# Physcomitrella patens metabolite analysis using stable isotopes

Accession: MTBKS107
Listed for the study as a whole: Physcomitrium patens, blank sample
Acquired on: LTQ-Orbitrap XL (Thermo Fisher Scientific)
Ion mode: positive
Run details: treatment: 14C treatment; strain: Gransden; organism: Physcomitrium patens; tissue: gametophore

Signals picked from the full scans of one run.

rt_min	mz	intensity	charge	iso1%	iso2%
15.61	170.189	3.0e4	-	-	-
15.64	339.321	2.3e5	-	-	-
15.64	341.312	2.0e5	-	-	-
15.64	340.325	1.4e5	-	-	-
15.64	341.329	8.3e4	-	-	-
15.64	340.333	6.6e4	-	-	-
15.64	339.287	6.6e4	-	-	-
15.64	339.343	6.3e4	-	-	-
15.64	188.638	5.3e4	-	-	-
15.64	181.134	3.9e4	-	-	-
15.64	318.229	3.3e4	2	46	-
15.66	188.633	5.6e4	-	-	-
15.66	188.635	5.0e4	-	-	-
15.66	188.626	4.8e4	-	-	-
15.66	188.615	4.3e4	-	-	-
15.66	188.645	4.1e4	-	-	-
15.66	188.651	3.8e4	-	-	-
15.66	578.164	3.6e4	-	-	-
15.66	578.104	3.0e4	-	-	-
15.68	254.214	2.0e5	-	-	-
15.68	282.245	1.8e5	-	-	-
15.68	252.243	1.7e5	-	-	-
15.68	266.223	1.3e5	-	-	-
15.68	255.217	8.2e4	-	-	-
15.68	267.226	7.4e4	-	-	-
15.68	154.123	6.6e4	-	-	-
15.68	198.056	5.9e4	-	-	-
15.68	188.623	5.5e4	-	-	-
15.68	188.618	5.5e4	-	-	-
15.68	188.630	5.5e4	-	-	-
15.68	213.170	5.3e4	-	-	-
15.68	188.642	4.8e4	-	-	-
15.68	254.250	4.8e4	-	-	-
15.68	578.324	4.6e4	-	-	-
15.68	188.648	4.5e4	-	-	-
15.68	578.407	4.0e4	-	-	-
15.68	406.134	3.6e4	-	-	-
15.68	741.616	3.6e4	-	-	-
15.68	578.362	3.4e4	-	-	-
15.68	256.220	3.1e4	-	-	-
15.70	212.167	1.3e5	-	-	-
15.70	283.248	1.0e5	1	33	18
15.70	253.247	8.8e4	-	-	-
15.70	188.639	5.3e4	-	-	-
15.70	188.628	5.1e4	-	-	-
15.70	188.621	4.6e4	-	-	-
15.70	188.607	4.3e4	-	-	-
15.70	221.092	4.2e4	-	-	-
15.70	188.611	4.0e4	-	-	-
15.70	282.236	3.9e4	-	-	-
15.70	188.654	3.5e4	-	-	-
15.70	188.604	3.4e4	-	-	-
15.70	188.596	2.9e4	-	-	-
15.73	339.300	1.3e5	-	-	-
15.73	220.118	1.1e5	-	-	-
15.73	221.121	7.7e4	-	-	-
15.73	339.293	6.1e4	-	-	-
15.73	578.241	4.8e4	-	-	-
15.73	340.293	3.6e4	-	-	-
15.73	222.125	3.2e4	-	-	-
15.75	298.150	1.0e5	-	-	-
15.75	299.153	4.4e4	-	-	-
15.75	511.365	3.6e4	-	-	-
15.77	393.305	2.0e5	-	-	-
15.77	414.161	5.5e4	-	-	-
15.77	415.164	5.2e4	-	-	-
15.77	395.311	4.6e4	1	42	-
15.77	288.171	3.3e4	-	-	-
15.77	416.168	3.3e4	-	-	-
15.80	394.308	8.7e4	-	-	-
15.84	359.281	4.5e4	-	-	-
15.84	180.646	4.0e4	-	-	-
15.84	180.144	3.5e4	-	-	-
15.84	360.284	3.4e4	-	-	-
15.84	242.085	3.2e4	-	-	-
15.84	389.121	3.0e4	-	-	-
15.87	158.003	1.1e5	1	6	-
15.87	171.161	7.6e4	-	-	-
15.87	316.085	5.8e4	-	-	-
15.89	441.170	1.7e5	-	-	-
15.89	440.167	1.5e5	-	-	-
15.89	239.195	7.1e4	-	-	-
15.89	443.177	5.7e4	1	36	13
15.89	375.289	4.3e4	-	-	-
15.92	238.191	1.3e5	-	-	-
15.92	442.173	1.0e5	-	-	-
15.92	240.198	3.8e4	-	-	-
15.92	339.302	3.3e4	-	-	-
15.94	340.308	4.6e4	-	-	-
15.94	340.325	3.2e4	-	-	-
15.99	243.183	4.0e4	2	23	-
16.02	522.182	1.5e5	-	-	-
16.02	523.185	1.1e5	-	-	-
16.02	524.189	6.9e4	1	48	28
16.02	180.138	5.5e4	-	-	-
16.02	572.184	4.0e4	-	-	-
16.02	571.181	3.9e4	-	-	-
16.02	343.102	3.3e4	1	35	-
16.05	464.168	1.9e5	-	-	-
16.05	395.101	1.1e5	-	-	-
16.05	465.171	1.1e5	1	48	21
16.05	397.118	8.9e4	1	39	-
16.05	147.044	5.2e4	-	-	-
16.05	356.155	3.3e4	-	-	-
16.08	315.119	1.7e5	-	-	-
16.08	316.122	1.0e5	-	-	-
16.08	359.281	5.2e4	-	-	-
16.08	360.284	5.0e4	-	-	-
16.08	317.126	4.4e4	-	-	-
16.11	302.196	5.2e4	1	13	-
16.11	325.296	4.2e4	-	-	-
16.22	334.141	2.2e5	-	-	-
16.22	345.265	1.7e5	-	-	-
16.22	360.165	1.1e5	-	-	-
16.22	361.169	1.0e5	-	-	-
16.22	335.144	9.3e4	-	-	-
16.22	173.136	9.0e4	1	21	-
16.22	346.268	7.6e4	-	-	-
16.22	271.092	5.8e4	-	-	-
16.22	362.172	5.3e4	1	40	-
16.22	336.148	4.3e4	-	-	-
16.22	173.638	4.3e4	-	-	-
16.22	347.272	4.3e4	-	-	-
16.22	272.096	3.9e4	-	-	-
16.22	315.108	3.4e4	-	-	-
16.26	399.159	1.1e5	-	-	-
16.26	398.156	1.0e5	-	-	-
16.26	400.163	7.5e4	-	-	-
16.26	365.127	7.0e4	-	-	-
16.26	364.124	6.7e4	-	-	-
16.26	401.166	4.8e4	-	-	-
16.26	428.302	4.5e4	-	-	-
16.26	214.655	3.7e4	-	-	-
16.26	366.131	3.1e4	-	-	-
16.38	325.186	5.7e4	-	-	-
16.41	158.003	1.2e5	-	-	-
16.41	326.189	3.1e4	-	-	-
16.44	180.643	5.5e4	-	-	-
16.46	365.301	1.9e5	-	-	-
16.46	281.113	9.1e4	-	-	-
16.46	366.304	7.9e4	-	-	-
16.46	282.117	7.2e4	-	-	-
16.46	422.276	4.2e4	-	-	-
16.46	367.307	3.7e4	1	40	-
16.46	283.120	3.2e4	-	-	-
16.48	244.144	1.4e5	-	-	-
16.48	300.207	1.2e5	-	-	-
16.48	286.191	1.2e5	-	-	-
16.48	301.210	9.6e4	-	-	-
16.48	287.195	8.3e4	-	-	-
16.48	245.148	8.1e4	-	-	-
16.48	272.212	5.9e4	-	-	-
16.48	302.214	5.4e4	-	-	-
16.48	273.215	4.2e4	-	-	-
16.48	246.151	4.0e4	-	-	-
16.48	288.198	3.8e4	-	-	-
16.48	395.257	3.6e4	-	-	-
16.48	423.280	3.4e4	-	-	-
16.48	216.150	3.0e4	-	-	-
16.53	359.273	3.9e4	-	-	-
16.56	284.207	2.1e5	1	13	-
16.56	239.149	1.5e5	1	10	-
16.56	256.175	1.3e5	1	9	6
16.56	474.174	5.6e4	-	-	-
16.56	514.215	5.0e4	-	-	-
16.56	475.177	4.5e4	-	-	-
16.56	515.218	3.6e4	-	-	-
16.56	478.156	3.0e4	-	-	-
16.59	493.214	7.1e4	1	51	23
16.59	382.134	6.8e4	-	-	-
16.59	383.138	6.7e4	-	-	-
16.59	348.101	6.5e4	-	-	-
16.59	347.097	5.9e4	-	-	-
16.59	524.256	5.7e4	1	41	-
16.59	479.198	5.5e4	1	51	22
16.59	377.641	4.9e4	-	-	-
16.59	523.185	4.2e4	1	47	21
16.59	522.182	4.0e4	-	-	-
16.59	384.141	3.9e4	-	-	-
16.59	349.104	3.1e4	-	-	-
16.62	353.144	1.5e5	-	-	-
16.62	354.148	1.1e5	-	-	-
16.62	370.171	9.7e4	-	-	-
16.62	398.202	7.9e4	-	-	-
16.62	399.206	6.4e4	1	36	14
16.62	371.174	6.3e4	1	39	15
16.62	355.151	4.4e4	1	35	-
16.65	384.150	1.5e5	-	-	-
16.65	385.153	1.1e5	-	-	-
16.65	386.157	4.9e4	1	32	-
16.65	412.181	3.7e4	-	-	-
16.65	367.124	3.0e4	-	-	-
16.69	171.149	1.3e5	-	-	-
16.69	216.164	3.3e4	-	-	-
16.69	216.666	3.0e4	-	-	-
16.69	215.662	3.0e4	-	-	-
16.73	378.140	2.3e5	-	-	-
16.73	379.143	1.9e5	-	-	-
16.73	406.171	9.7e4	-	-	-
16.73	407.174	8.4e4	1	42	17
